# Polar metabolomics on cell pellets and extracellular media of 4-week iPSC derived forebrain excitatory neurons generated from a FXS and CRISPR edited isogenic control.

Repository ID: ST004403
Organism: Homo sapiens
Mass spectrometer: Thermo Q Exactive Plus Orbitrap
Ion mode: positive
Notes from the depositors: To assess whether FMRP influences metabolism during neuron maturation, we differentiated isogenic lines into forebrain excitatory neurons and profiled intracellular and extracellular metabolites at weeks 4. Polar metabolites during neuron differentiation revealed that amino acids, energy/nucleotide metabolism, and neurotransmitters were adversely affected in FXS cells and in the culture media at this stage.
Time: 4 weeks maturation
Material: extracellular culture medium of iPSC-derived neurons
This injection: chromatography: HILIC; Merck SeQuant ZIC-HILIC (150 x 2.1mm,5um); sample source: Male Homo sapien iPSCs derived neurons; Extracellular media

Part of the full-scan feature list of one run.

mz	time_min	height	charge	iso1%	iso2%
195.113	10.77	3.5e4	-	-	-
258.243	10.77	2.8e4	-	-	-
137.983	10.79	1.8e5	-	-	-
276.964	10.79	9.1e4	-	-	-
257.932	10.79	7.9e4	-	-	-
104.037	10.79	3.3e4	-	-	-
184.108	10.79	3.0e4	-	-	-
396.914	10.81	7.1e4	-	-	-
213.094	10.81	6.2e4	-	-	-
137.065	10.81	5.3e4	-	-	-
311.269	10.81	4.6e4	-	-	-
185.184	10.81	4.1e4	-	-	-
140.118	10.81	3.7e4	-	-	-
189.090	10.84	2.0e5	-	-	-
292.942	10.84	7.4e4	-	-	-
401.869	10.84	5.6e4	-	-	-
173.165	10.84	5.1e4	-	-	-
191.180	10.84	5.0e4	-	-	-
170.081	10.84	4.6e4	-	-	-
240.142	10.84	4.5e4	-	-	-
338.924	10.84	3.9e4	-	-	-
107.071	10.84	3.8e4	-	-	-
297.897	10.84	3.6e4	-	-	-
213.148	10.84	3.1e4	-	-	-
262.888	10.86	5.3e5	-	-	-
183.965	10.86	3.3e5	-	-	-
166.015	10.86	2.9e5	-	-	-
285.964	10.86	2.8e5	-	-	-
244.024	10.86	1.7e5	-	-	-
202.997	10.86	1.7e5	-	-	-
140.038	10.86	1.0e5	-	-	-
212.087	10.86	7.3e4	-	-	-
168.113	10.86	5.6e4	-	-	-
258.110	10.86	4.9e4	-	-	-
136.112	10.86	4.2e4	-	-	-
389.345	10.86	4.1e4	-	-	-
215.094	10.86	3.9e4	-	-	-
254.175	10.86	3.8e4	-	-	-
345.087	10.86	3.7e4	-	-	-
203.184	10.86	3.5e4	-	-	-
